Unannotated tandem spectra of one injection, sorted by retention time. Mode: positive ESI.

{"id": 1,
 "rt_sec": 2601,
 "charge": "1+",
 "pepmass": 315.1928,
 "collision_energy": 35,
 "ions": [[111.150,9],[156.990,11],[187.123,14],[206.240,11],[211.088,24],[228.091,14],[231.290,11],[247.216,14],[248.062,17],[257.150,13],[269.165,15],[271.929,23],[272.937,21],[273.940,10],[285.929,80],[287.036,18],[294.279,13],[295.702,41],[297.281,100],[298.242,39],[301.141,14],[305.240,18]]}

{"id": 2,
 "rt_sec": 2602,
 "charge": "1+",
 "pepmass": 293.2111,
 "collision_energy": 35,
 "ions": [[275.179,100]]}

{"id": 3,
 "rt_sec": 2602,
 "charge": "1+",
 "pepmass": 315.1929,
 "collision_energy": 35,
 "ions": [[105.031,6],[111.062,10],[112.152,6],[115.023,7],[160.202,6],[205.843,10],[210.256,9],[211.140,15],[212.219,7],[215.033,12],[227.254,17],[243.187,9],[248.081,50],[249.136,6],[255.272,16],[271.974,42],[273.249,9],[283.193,24],[285.928,57],[292.888,7],[297.153,100],[298.090,25]]}

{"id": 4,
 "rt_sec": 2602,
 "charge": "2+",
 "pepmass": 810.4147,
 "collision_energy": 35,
 "ions": [[665.812,7],[666.460,8],[679.798,29],[680.510,31],[722.560,13],[727.741,5],[736.572,100],[737.527,19],[787.823,8],[788.544,11],[793.226,6],[793.827,3],[801.724,15],[994.445,5],[1065.448,8],[1066.451,5],[1164.427,21],[1165.533,12],[1166.499,4],[1221.502,7],[1222.518,5]]}

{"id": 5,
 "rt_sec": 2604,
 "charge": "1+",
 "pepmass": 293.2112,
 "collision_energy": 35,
 "ions": [[275.178,100]]}

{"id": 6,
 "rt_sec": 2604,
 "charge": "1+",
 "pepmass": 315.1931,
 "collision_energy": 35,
 "ions": [[114.041,14],[143.169,12],[150.085,10],[184.162,10],[187.098,10],[220.194,11],[227.110,16],[228.232,21],[248.190,45],[268.269,24],[269.769,10],[272.075,49],[273.190,15],[279.295,11],[280.337,16],[281.235,9],[283.709,23],[285.173,17],[286.127,82],[296.234,100],[297.076,99],[305.234,17]]}

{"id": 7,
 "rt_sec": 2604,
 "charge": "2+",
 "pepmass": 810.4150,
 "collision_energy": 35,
 "ions": [[665.857,6],[666.525,8],[680.064,45],[681.060,10],[722.618,16],[723.564,4],[727.727,4],[736.530,100],[737.508,22],[787.761,8],[788.628,11],[793.070,4],[793.714,3],[801.757,15],[1065.442,8],[1066.429,3],[1164.392,19],[1165.504,11],[1166.525,3],[1221.595,9],[1222.700,3]]}

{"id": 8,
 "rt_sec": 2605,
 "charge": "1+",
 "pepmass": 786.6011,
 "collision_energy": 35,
 "ions": [[247.989,10],[337.305,7],[443.388,6],[461.298,6],[502.313,100],[503.383,11],[506.379,24],[524.470,35],[529.268,10],[603.346,12],[640.275,9],[661.760,8],[673.281,6],[720.685,7],[723.177,10],[724.328,8],[727.317,7],[750.655,12],[759.584,8],[768.431,6],[769.628,12],[772.598,7]]}

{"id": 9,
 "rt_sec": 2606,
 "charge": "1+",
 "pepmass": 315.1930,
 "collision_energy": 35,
 "ions": [[128.066,5],[152.981,6],[166.856,5],[169.088,13],[187.170,17],[205.921,10],[209.016,15],[233.231,5],[248.085,42],[249.062,11],[265.235,6],[268.191,11],[271.923,51],[274.309,18],[278.920,8],[283.220,13],[284.304,7],[286.016,56],[291.099,22],[297.113,100],[298.224,41],[302.242,12]]}

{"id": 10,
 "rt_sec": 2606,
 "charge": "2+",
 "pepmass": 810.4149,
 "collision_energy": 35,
 "ions": [[665.826,13],[666.552,13],[679.804,45],[680.507,50],[722.311,11],[723.123,13],[727.958,8],[736.341,100],[736.949,69],[737.586,31],[788.074,28],[789.011,7],[793.330,7],[801.869,23],[994.439,8],[1065.466,14],[1066.379,8],[1164.564,32],[1165.498,19],[1166.503,7],[1221.490,14],[1222.533,9]]}

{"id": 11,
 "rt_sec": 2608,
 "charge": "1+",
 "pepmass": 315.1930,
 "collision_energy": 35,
 "ions": [[109.133,7],[111.140,10],[187.097,9],[200.959,12],[206.126,17],[211.009,9],[212.906,8],[219.186,8],[230.127,14],[247.165,9],[248.077,43],[249.255,17],[254.319,7],[268.900,9],[272.041,12],[273.034,12],[283.150,17],[286.093,35],[287.140,26],[296.338,100],[297.207,78],[298.002,12]]}

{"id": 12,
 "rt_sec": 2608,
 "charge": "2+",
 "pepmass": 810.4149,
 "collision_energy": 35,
 "ions": [[308.315,5],[666.127,20],[667.119,7],[680.054,84],[681.144,12],[722.635,21],[723.574,5],[736.360,100],[737.136,91],[788.072,26],[789.130,5],[793.160,10],[794.095,5],[801.750,25],[994.422,6],[1065.436,13],[1066.493,6],[1164.478,32],[1165.542,19],[1166.525,7],[1221.502,13],[1222.578,8]]}

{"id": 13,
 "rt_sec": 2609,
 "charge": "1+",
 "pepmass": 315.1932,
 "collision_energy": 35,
 "ions": [[114.153,5],[140.168,4],[187.049,7],[205.891,4],[213.207,7],[248.152,12],[249.144,7],[255.004,7],[257.129,4],[269.152,5],[270.322,5],[271.320,4],[272.223,10],[272.941,8],[274.103,7],[283.018,9],[284.128,7],[285.174,7],[285.938,35],[296.254,92],[297.199,100],[298.265,25]]}

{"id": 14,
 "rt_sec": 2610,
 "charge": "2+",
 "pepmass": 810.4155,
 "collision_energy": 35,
 "ions": [[308.235,4],[666.100,20],[680.086,78],[681.046,14],[722.370,12],[723.148,13],[727.675,8],[736.358,100],[737.136,96],[787.869,18],[788.773,16],[793.112,10],[794.039,8],[801.795,24],[994.427,7],[1065.515,13],[1066.529,7],[1164.470,30],[1165.544,20],[1166.501,4],[1221.437,14],[1222.526,9]]}

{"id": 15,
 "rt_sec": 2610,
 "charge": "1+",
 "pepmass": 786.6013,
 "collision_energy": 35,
 "ions": [[316.183,10],[348.037,12],[433.265,18],[442.991,7],[448.358,8],[486.131,8],[502.484,62],[504.306,13],[506.418,100],[520.400,18],[524.370,60],[532.323,7],[537.547,8],[603.564,7],[673.411,11],[727.605,10],[730.470,7],[741.877,12],[742.961,16],[767.801,47],[769.263,12],[777.754,30]]}

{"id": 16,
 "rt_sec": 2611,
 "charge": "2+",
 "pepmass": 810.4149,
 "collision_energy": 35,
 "ions": [[666.139,16],[680.085,49],[681.158,10],[722.586,15],[727.649,4],[736.537,100],[737.521,23],[787.862,9],[788.540,7],[793.606,6],[801.729,11],[994.425,3],[1065.378,8],[1066.440,4],[1164.440,19],[1165.486,12],[1166.561,4],[1221.512,7],[1222.488,5]]}

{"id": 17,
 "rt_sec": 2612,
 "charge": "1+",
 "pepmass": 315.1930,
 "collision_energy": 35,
 "ions": [[206.110,7],[221.266,6],[228.985,4],[247.975,16],[252.155,9],[253.318,4],[255.054,13],[256.026,5],[269.233,16],[270.285,10],[271.929,17],[272.895,7],[279.171,13],[283.158,17],[285.983,51],[286.970,9],[293.171,4],[296.114,93],[297.240,100],[298.318,6],[300.922,10],[305.254,8]]}

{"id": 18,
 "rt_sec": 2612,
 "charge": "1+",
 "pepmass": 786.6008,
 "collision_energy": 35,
 "ions": [[285.134,8],[502.503,72],[506.392,44],[524.360,100],[548.457,22],[603.275,11],[654.549,9],[655.229,8],[674.493,7],[688.546,6],[703.263,8],[705.284,6],[710.422,6],[713.620,8],[727.111,14],[729.340,7],[730.672,10],[766.244,21],[767.418,6],[768.370,12],[769.534,11],[770.532,11]]}

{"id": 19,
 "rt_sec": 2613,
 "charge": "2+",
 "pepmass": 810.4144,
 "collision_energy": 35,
 "ions": [[665.821,7],[666.743,7],[680.051,53],[680.939,9],[681.557,4],[722.789,16],[728.195,4],[736.555,100],[737.528,20],[788.080,18],[788.999,4],[793.280,6],[794.132,4],[801.861,14],[994.400,5],[1065.467,9],[1066.505,4],[1164.507,19],[1165.495,11],[1166.461,4],[1221.500,9],[1222.582,5]]}

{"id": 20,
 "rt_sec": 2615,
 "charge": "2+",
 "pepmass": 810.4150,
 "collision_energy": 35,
 "ions": [[308.273,5],[666.000,18],[680.042,82],[681.023,18],[722.586,20],[727.668,6],[736.332,100],[737.128,86],[787.800,14],[788.545,17],[793.073,8],[794.105,6],[801.363,6],[802.057,23],[994.397,7],[1065.410,12],[1066.494,7],[1164.438,27],[1165.498,22],[1166.535,7],[1221.460,13],[1222.497,10]]}

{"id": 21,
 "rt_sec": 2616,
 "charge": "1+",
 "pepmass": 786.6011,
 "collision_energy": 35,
 "ions": [[265.003,16],[286.138,16],[403.198,27],[450.372,13],[483.811,20],[486.128,18],[502.349,94],[506.316,76],[519.326,22],[524.333,100],[532.341,19],[553.885,88],[603.268,16],[611.424,37],[640.409,19],[674.323,18],[681.497,16],[688.214,20],[727.492,22],[734.301,20],[749.246,17],[768.418,83]]}

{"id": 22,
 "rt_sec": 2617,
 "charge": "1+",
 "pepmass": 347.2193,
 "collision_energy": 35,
 "ions": [[110.148,6],[135.101,6],[191.049,5],[205.191,7],[212.998,5],[233.095,17],[235.131,6],[247.087,16],[263.158,24],[264.181,5],[278.052,100],[279.017,21],[284.816,8],[297.181,8],[299.142,7],[301.099,5],[315.220,9],[326.371,5],[328.017,23],[329.220,18],[330.337,5],[332.084,6]]}

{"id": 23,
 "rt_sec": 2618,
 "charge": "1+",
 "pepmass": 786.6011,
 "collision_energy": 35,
 "ions": [[403.189,20],[502.340,100],[506.275,28],[514.805,10],[520.224,18],[524.365,80],[548.961,8],[559.272,7],[603.447,8],[614.440,7],[645.267,6],[659.907,14],[662.589,9],[663.362,10],[682.317,10],[688.558,7],[694.495,16],[727.048,29],[739.424,9],[743.323,17],[759.539,8],[768.389,35]]}

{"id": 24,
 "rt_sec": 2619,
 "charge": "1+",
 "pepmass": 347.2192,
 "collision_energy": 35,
 "ions": [[110.151,8],[123.084,4],[135.140,8],[136.158,5],[159.094,5],[197.241,5],[204.869,4],[219.096,13],[233.160,8],[235.142,4],[278.133,100],[279.135,12],[297.086,15],[298.901,4],[310.245,6],[315.388,6],[320.181,4],[324.685,9],[326.972,4],[328.109,22],[329.294,18],[330.252,9]]}

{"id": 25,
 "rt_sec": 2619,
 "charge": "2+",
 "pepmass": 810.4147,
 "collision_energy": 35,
 "ions": [[456.197,3],[665.809,7],[666.508,7],[680.032,46],[681.002,9],[722.638,12],[727.675,4],[736.512,100],[737.523,21],[788.096,15],[789.143,3],[793.611,9],[801.745,12],[994.356,3],[1065.517,8],[1066.474,4],[1164.477,18],[1165.416,14],[1166.426,4],[1221.493,9],[1222.537,6]]}

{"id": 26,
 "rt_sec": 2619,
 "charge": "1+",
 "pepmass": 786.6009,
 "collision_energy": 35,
 "ions": [[461.425,17],[502.403,78],[503.242,46],[506.368,22],[524.376,100],[525.378,29],[540.104,19],[566.810,16],[603.610,17],[625.219,18],[640.038,17],[645.850,16],[672.551,48],[686.486,16],[731.739,19],[751.403,16],[756.499,25],[766.540,58],[767.755,67],[768.944,63],[769.755,18],[771.361,17]]}

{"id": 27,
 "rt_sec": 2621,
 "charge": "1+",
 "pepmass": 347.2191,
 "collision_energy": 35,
 "ions": [[149.070,4],[205.139,7],[219.083,7],[220.228,7],[233.252,9],[241.221,5],[263.109,32],[264.169,5],[278.091,100],[279.201,23],[301.315,5],[304.346,4],[310.243,8],[315.282,20],[317.194,8],[328.148,22],[329.220,16],[339.320,3]]}

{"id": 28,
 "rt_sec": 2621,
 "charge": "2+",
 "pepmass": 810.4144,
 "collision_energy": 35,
 "ions": [[666.102,24],[679.858,45],[680.506,53],[681.528,6],[722.345,14],[723.087,16],[727.750,7],[736.347,99],[737.138,100],[750.318,6],[788.077,27],[788.995,7],[793.556,10],[801.748,26],[994.479,8],[1065.402,13],[1066.424,7],[1164.421,30],[1165.520,20],[1166.552,7],[1221.436,14],[1222.516,9]]}

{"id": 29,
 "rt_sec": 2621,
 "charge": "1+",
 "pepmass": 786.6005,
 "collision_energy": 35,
 "ions": [[275.071,23],[502.249,91],[506.220,63],[524.367,100],[525.389,45],[548.740,31],[603.747,76],[644.427,35],[654.870,40],[672.753,87],[673.595,58],[675.486,36],[680.702,42],[693.575,27],[697.585,40],[709.147,54],[725.384,36],[726.358,23],[751.674,23],[767.285,35],[768.213,30],[768.913,64]]}

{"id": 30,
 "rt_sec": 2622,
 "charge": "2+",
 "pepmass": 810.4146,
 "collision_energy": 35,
 "ions": [[666.136,12],[680.013,50],[681.032,12],[722.652,13],[727.721,4],[736.564,100],[737.569,25],[750.230,4],[787.937,10],[788.557,9],[793.164,7],[794.087,4],[801.345,4],[802.060,13],[994.436,5],[1065.393,8],[1066.513,4],[1164.506,19],[1165.471,13],[1166.511,5],[1221.440,9],[1222.553,6]]}

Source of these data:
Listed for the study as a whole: Jatropha curcas, blank sample
Acquired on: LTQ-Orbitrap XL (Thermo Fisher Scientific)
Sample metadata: organism: Jatropha curcas; dev stage: stage 1 (female flower-buds); isolate: KDRI2022_SE15_JC0001
Project: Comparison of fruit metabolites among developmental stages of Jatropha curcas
